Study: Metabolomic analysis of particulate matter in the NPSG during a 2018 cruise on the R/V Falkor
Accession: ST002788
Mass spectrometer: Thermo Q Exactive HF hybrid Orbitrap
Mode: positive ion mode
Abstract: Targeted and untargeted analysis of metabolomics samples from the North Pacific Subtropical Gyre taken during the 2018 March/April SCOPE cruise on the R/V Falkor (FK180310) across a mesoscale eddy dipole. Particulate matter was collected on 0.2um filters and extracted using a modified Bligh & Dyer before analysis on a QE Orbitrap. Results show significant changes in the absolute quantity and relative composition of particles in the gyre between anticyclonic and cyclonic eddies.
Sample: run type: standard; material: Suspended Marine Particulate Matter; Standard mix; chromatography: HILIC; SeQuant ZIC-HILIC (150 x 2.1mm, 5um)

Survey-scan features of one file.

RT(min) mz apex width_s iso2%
7.25 216.123 6.1e4 25 -
7.25 304.212 5.9e4 35 -
7.25 311.185 5.4e4 9 -
7.27 395.142 2.3e5 11 -
7.27 205.090 2.2e5 33 -
7.27 198.112 8.6e4 32 -
7.27 100.040 7.4e4 116 -
7.27 171.121 5.6e4 11 -
7.29 174.113 1.9e5 91 -
7.29 202.108 7.5e4 57 -
7.29 177.058 6.9e4 11 -
7.29 118.035 6.9e4 25 -
7.29 240.142 6.6e4 14 -
7.29 138.028 6.2e4 18 -
7.29 398.140 6.2e4 6 -
7.30 153.054 3.4e5 20 -
7.30 269.035 2.0e5 141 -
7.30 264.181 6.1e4 9 -
7.30 140.071 5.6e4 13 -
7.30 159.065 5.6e4 12 -
7.30 222.149 4.9e4 8 -
7.32 94.546 3.3e5 18 -
7.32 154.057 8.4e4 14 -
7.32 231.123 7.7e4 15 -
7.32 199.181 6.9e4 11 -
7.32 336.165 6.5e4 27 -
7.32 85.077 5.6e4 14 -
7.32 316.212 5.3e4 8 -
7.32 313.044 5.2e4 7 -
7.33 177.036 3.2e5 4 -
7.33 244.079 2.5e5 21 -
7.33 124.004 1.1e5 51 -
7.33 111.067 9.6e4 330 -
7.33 284.295 7.5e4 13 -
7.33 374.217 6.1e4 4 -
7.33 225.148 5.8e4 23 -
7.33 103.087 5.7e4 9 -
7.33 126.103 5.6e4 6 -
7.35 95.050 9.9e4 50 -
7.35 193.142 6.2e4 57 -
7.35 422.238 5.8e4 15 -
7.35 147.080 4.8e4 10 -
7.36 104.107 3.5e5 27 -
7.36 135.030 1.9e5 12 -
7.36 110.035 7.8e4 8 -
7.36 167.154 7.5e4 119 -
7.36 162.984 6.8e4 48 -
7.38 186.160 1.2e5 38 -
7.38 256.079 1.1e5 12 -
7.38 287.149 1.0e5 48 -
7.38 241.030 7.9e4 13 -
7.38 244.118 6.0e4 11 -
7.39 176.092 1.7e5 15 -
7.39 221.084 1.1e5 14 -
7.39 203.092 5.9e4 15 -
7.39 105.066 4.8e4 15 -
7.42 286.148 2.9e5 17 -
7.42 157.170 6.8e4 14 -
7.42 178.123 5.4e4 5 -
7.42 163.033 5.3e4 5 -
7.45 94.546 2.8e5 17 -
7.45 149.082 5.0e4 6 -
7.45 127.112 4.3e4 4 -
7.51 418.243 5.1e4 6 -
7.52 116.118 7.7e4 18 -
7.52 222.149 5.4e4 8 -
7.54 190.144 2.3e5 14 -
7.54 95.049 8.7e4 8 -
7.54 221.023 6.8e4 29 -
7.54 166.050 4.7e4 7 -
7.54 166.082 4.6e4 6 -
7.55 62.019 1.3e5 9 -
7.55 120.962 7.8e4 9 -
7.55 112.087 7.2e4 67 -
7.55 442.869 6.2e4 6 -
7.55 64.016 6.0e4 17 -
7.55 117.066 4.3e4 7 -
7.57 214.107 5.8e4 11 -
7.58 94.546 3.2e5 8 -
7.58 206.139 8.8e4 30 -
7.58 341.196 8.7e4 37 -
7.58 231.983 8.4e4 41 -
7.58 106.009 7.9e4 10 -
7.58 313.164 6.3e4 13 -
7.58 348.238 4.6e4 5 -
7.60 168.102 1.0e5 57 -
7.60 142.086 9.4e4 48 -
7.60 103.022 8.6e4 11 -
7.60 123.007 6.2e4 34 -
7.60 160.247 6.0e4 8 -
7.60 224.128 5.7e4 5 -
7.60 126.077 5.5e4 4 -
7.61 159.575 1.4e5 15 -
7.61 160.621 1.4e5 12 -
7.61 61.011 1.2e5 13 -
7.61 120.689 1.0e5 11 -
7.61 105.074 8.9e4 125 -
7.61 227.280 8.7e4 23 -
7.61 121.376 8.4e4 9 -
7.61 188.092 7.1e4 24 -
7.61 143.070 6.9e4 24 -
7.61 167.093 6.8e4 30 -
7.61 392.287 6.5e4 26 -
7.61 308.207 6.5e4 14 -
7.61 103.051 5.8e4 5 -
7.61 199.181 5.7e4 6 -
7.63 95.049 9.3e4 5 -
7.63 294.154 7.2e4 54 -
7.63 297.049 5.9e4 42 -
7.64 166.072 1.9e5 15 -
7.64 175.112 6.3e4 17 -
7.64 138.628 5.9e4 7 -
7.64 153.127 5.6e4 19 -
7.64 181.127 5.4e4 12 -
7.64 437.997 5.3e4 10 -
7.66 239.985 8.6e4 34 -
7.67 178.123 6.9e4 21 -
7.67 219.174 6.6e4 21 -
7.67 172.181 5.3e4 15 -
7.69 177.091 7.6e4 53 -
7.69 210.112 6.9e4 108 -
7.70 141.054 2.4e5 19 -
7.70 123.055 1.3e5 42 -
7.70 354.051 7.9e4 59 -
7.70 182.024 7.6e4 13 -
7.70 209.154 7.4e4 28 -
7.70 251.128 7.4e4 12 -
7.70 261.133 7.3e4 21 -
7.70 238.988 7.2e4 24 -
7.70 374.217 5.4e4 11 -
7.70 136.076 5.2e4 10 -
7.70 139.988 4.7e4 11 -
7.72 140.047 3.6e5 26 -
7.72 389.031 2.3e5 25 -
7.72 283.154 8.7e4 87 -
7.72 199.133 7.1e4 55 -
7.72 207.138 5.8e4 17 -
7.72 390.249 5.5e4 5 -
7.72 112.086 5.3e4 4 -
7.72 116.118 4.9e4 6 -
7.73 167.067 6.6e4 11 -
7.73 129.066 5.7e4 34 -
7.73 83.050 5.5e4 16 -
7.75 97.040 8.8e4 49 -
7.75 200.042 7.2e4 7 -
7.75 137.060 7.2e4 25 -
7.75 269.175 6.7e4 41 -
7.75 163.033 4.9e4 8 -
7.75 360.238 4.6e4 8 -
7.76 179.143 6.5e4 36 -
7.76 422.238 5.0e4 10 -
7.76 83.018 4.4e4 7 -
7.78 169.061 1.4e5 14 -
7.78 284.295 5.1e4 4 -
7.78 179.997 4.8e4 15 -
7.79 237.987 1.6e5 47 -
7.79 366.212 7.1e4 53 -
7.79 222.134 6.9e4 12 -
7.79 98.069 6.0e4 66 -
7.79 173.117 5.7e4 6 -
7.79 184.145 4.8e4 7 -
7.79 223.987 4.7e4 6 -
7.81 94.546 3.2e5 14 -
7.81 191.074 1.4e5 13 -
7.81 303.155 6.9e4 5 -
7.81 226.107 6.2e4 7 -
7.82 112.085 7.0e4 34 -
7.82 256.263 5.6e4 15 -
7.84 396.970 5.6e4 14 -
7.84 410.238 5.5e4 10 -
7.84 95.546 5.2e4 14 -
7.84 277.199 5.0e4 10 -
7.84 130.967 4.8e4 10 -
7.84 236.113 4.7e4 10 -
7.85 94.546 3.0e5 12 -
7.85 63.064 1.9e5 350 -
7.85 270.011 6.4e4 21 -
7.85 275.149 5.1e4 10 -
7.85 244.191 4.3e4 8 -
7.87 187.144 6.6e4 17 -
7.87 201.039 6.2e4 12 -
7.87 272.149 5.1e4 11 -
7.87 85.077 4.9e4 5 -
7.87 172.181 4.8e4 15 -
7.87 313.165 4.6e4 18 -
7.88 198.124 3.1e5 15 -
7.88 131.118 2.0e5 339 -
7.88 143.067 8.7e4 89 -
7.88 133.101 8.3e4 103 -
7.88 142.123 4.4e4 11 -
7.90 80.132 2.5e5 14 -
7.90 154.134 7.9e4 14 -
7.90 141.066 7.0e4 24 -
7.90 159.016 6.3e4 16 -
7.90 242.139 6.2e4 11 -
7.90 125.130 5.9e4 5 -
7.90 297.170 5.1e4 4 -
7.90 239.164 4.6e4 10 -
7.91 74.024 5.9e4 14 -
7.91 113.096 5.1e4 7 -
7.91 394.244 4.8e4 21 -
7.91 285.133 4.8e4 14 -
7.91 275.091 4.7e4 14 -
7.93 84.081 1.2e5 17 -
7.93 114.956 4.9e4 16 -
7.94 220.154 5.5e4 5 -
7.94 316.175 4.9e4 19 -
7.94 327.180 4.2e4 10 -
7.97 156.079 1.1e5 14 -
7.97 199.180 6.3e4 6 -
7.97 200.042 5.1e4 17 -
7.97 152.047 4.6e4 13 -
7.97 163.098 4.3e4 8 -
7.99 213.112 1.3e5 96 -
7.99 143.070 6.1e4 11 -
7.99 126.103 6.0e4 35 -
7.99 114.055 5.3e4 12 -
7.99 83.536 5.2e4 12 -
7.99 128.082 5.1e4 20 -
7.99 188.092 4.7e4 5 -
7.99 304.212 4.3e4 10 -
8.00 94.546 2.9e5 18 -
8.00 90.055 7.4e4 128 -
8.00 222.170 7.0e4 53 -
8.00 203.092 6.5e4 49 -
8.00 85.065 6.2e4 38 -
8.00 251.128 5.8e4 11 -
8.00 279.159 5.2e4 16 -
8.00 182.024 4.7e4 18 -
8.02 109.076 1.4e5 27 -
8.02 241.004 6.5e4 53 -
8.02 225.148 5.0e4 19 -
8.03 204.160 8.6e4 15 -
8.03 244.118 7.4e4 51 -
8.03 103.039 4.8e4 9 -
8.03 221.117 4.4e4 11 -
8.05 114.559 2.0e5 40 -
8.05 140.021 6.6e4 64 -
8.05 149.063 6.2e4 7 -
8.05 139.087 6.1e4 23 -
8.05 137.071 5.5e4 12 -
8.05 149.082 5.4e4 30 -
8.06 73.077 7.7e4 114 -
8.06 87.056 5.9e4 27 -
8.08 135.030 6.8e4 12 -
8.08 123.007 4.3e4 5 -
8.09 196.097 7.4e4 47 -
8.09 150.077 5.4e4 16 -
8.11 158.118 3.3e5 16 -
8.11 388.121 1.7e5 17 -
8.11 142.054 1.4e5 88 -
8.11 163.112 6.8e4 60 -
8.11 115.123 6.4e4 15 -
8.11 420.259 6.4e4 23 -
8.11 227.091 5.2e4 21 -
8.12 173.117 5.2e4 20 -
8.14 142.033 1.2e5 20 -
8.14 188.951 7.6e4 25 -
8.15 94.546 3.2e5 18 -
8.15 207.068 1.9e5 10 -
8.15 244.060 1.3e5 19 -
8.15 306.081 8.8e4 20 -
8.15 207.138 5.3e4 15 -
8.15 266.160 4.7e4 6 -
8.17 366.051 1.1e5 14 -
8.17 200.934 6.3e4 16 -
8.17 243.958 5.7e4 12 -
8.17 242.139 5.6e4 14 -
8.17 261.133 5.2e4 14 -
8.17 188.092 4.8e4 8 -
8.18 204.964 1.6e5 22 -
8.18 202.966 1.5e5 22 -
8.18 101.108 1.3e5 14 -
8.18 118.035 9.9e4 53 -
8.18 239.164 5.4e4 11 -
8.18 145.927 5.3e4 7 -
8.18 175.112 5.2e4 5 -
8.18 127.050 5.0e4 21 -
8.18 105.055 4.8e4 10 -
8.20 77.110 2.9e5 14 -
8.20 242.947 1.4e5 28 -
8.20 196.088 8.2e4 13 -
8.20 237.148 7.3e4 59 -
8.20 285.971 6.8e4 27 -
8.20 436.254 6.8e4 49 -
8.20 145.050 6.2e4 14 -
8.20 130.050 6.0e4 24 -
8.20 176.128 5.7e4 10 -
8.21 83.050 5.5e4 15 -
8.21 84.056 4.8e4 10 -
8.23 76.103 6.5e4 12 -
8.23 71.013 5.4e4 10 -
8.23 341.196 5.3e4 7 -
8.24 154.072 1.9e5 14 -
8.24 155.070 1.6e5 69 -
8.24 95.049 7.9e4 7 -
8.24 245.138 6.5e4 18 -
8.24 240.142 6.1e4 6 -
8.24 202.931 6.0e4 17 -
8.24 164.107 5.9e4 13 -
8.24 219.174 5.9e4 13 -
8.24 222.149 5.7e4 16 -
8.24 203.034 5.6e4 15 -
8.24 122.547 4.7e4 6 -
8.24 207.101 4.3e4 7 -
8.26 167.071 1.1e5 61 -
8.26 71.050 8.9e4 22 -
8.26 153.077 5.1e4 6 -
8.27 244.944 1.6e5 32 -
8.27 117.055 1.4e5 15 -
8.27 225.079 1.0e5 19 -
8.27 187.108 7.7e4 50 -
8.27 209.154 5.9e4 17 -
8.27 187.955 5.9e4 17 -
8.27 350.181 5.7e4 12 -
8.27 227.091 5.2e4 5 -
8.27 256.263 4.6e4 6 -
8.29 94.546 3.4e5 14 -
8.29 123.007 6.3e4 19 -
8.29 259.118 5.5e4 11 -
8.29 185.154 4.8e4 14 -
8.29 105.066 4.8e4 11 -
8.29 73.065 4.7e4 8 -
8.32 193.142 6.7e4 13 -
8.32 112.040 5.4e4 25 -
8.33 357.098 5.8e4 24 -
8.33 261.133 5.5e4 14 -
8.35 198.089 1.1e5 13 -
8.35 251.128 5.9e4 19 -
8.35 311.185 5.1e4 13 -
8.35 354.939 5.0e4 6 -
8.35 95.546 5.0e4 10 -
8.36 186.112 2.1e5 24 -
8.36 102.022 2.0e5 91 -
8.36 151.148 6.4e4 25 -
8.36 270.011 6.0e4 13 -
8.38 167.067 8.1e4 30 -
8.38 313.164 5.3e4 6 -
8.39 153.074 1.4e5 27 -
8.41 227.018 1.5e5 70 -
8.41 157.097 1.1e5 13 -
8.41 83.038 7.5e4 16 -
8.41 392.287 6.8e4 28 -
8.41 185.026 5.8e4 11 -
8.41 188.092 5.5e4 10 -
8.41 269.175 5.5e4 5 -
8.41 64.016 5.4e4 12 -
8.41 139.087 5.2e4 10 -
8.41 239.164 5.2e4 5 -
8.42 101.026 2.0e5 68 -
8.42 114.956 7.7e4 30 -
8.42 200.042 6.7e4 18 -
8.42 279.159 6.3e4 12 -
8.42 299.149 5.4e4 15 -
8.42 193.002 4.3e4 4 -
8.44 126.041 2.0e5 95 -
8.44 416.177 6.9e4 13 -
8.44 145.105 6.1e4 11 -
8.45 68.050 1.4e5 7 -
8.45 142.002 1.2e5 70 -
8.45 206.139 5.9e4 6 -
8.45 310.186 5.7e4 4 -
8.45 390.248 4.8e4 6 -
8.45 216.005 4.8e4 7 -
8.45 84.056 4.4e4 7 -
8.47 199.041 2.3e5 73 -
8.47 259.129 1.2e5 13 -
8.47 201.039 8.9e4 55 -
8.47 173.081 7.6e4 51 -
8.47 284.295 6.9e4 22 -
8.47 225.148 6.5e4 9 -
8.47 192.123 5.5e4 9 -
8.48 158.015 2.7e5 69 -
8.48 180.044 1.3e5 82 -
8.48 231.983 7.8e4 18 -
8.48 202.108 7.6e4 61 -
8.48 96.089 5.3e4 5 -
8.50 152.074 7.7e4 11 -
8.50 242.223 6.2e4 12 -
8.51 142.991 3.2e5 5 -
8.51 143.170 2.4e5 6 -
8.51 165.051 1.4e5 64 -
8.51 496.011 1.0e5 4 -
8.51 261.039 7.7e4 35 -
8.51 437.996 6.8e4 15 -
8.51 105.954 6.1e4 20 -
8.53 227.281 1.0e5 5 -
8.53 309.041 7.7e4 80 -
8.54 68.050 3.1e5 13 -
8.54 451.115 2.0e5 10 -
8.54 308.134 1.6e5 17 -
8.54 252.144 1.6e5 19 -
8.54 138.028 8.8e4 64 -
8.54 137.060 7.6e4 42 -
8.54 368.228 5.2e4 4 -
8.54 290.269 4.2e4 4 -
8.56 101.071 3.4e5 18 -
8.56 155.982 3.3e5 79 -
8.56 280.175 3.0e5 15 -
8.56 226.021 1.4e5 33 -
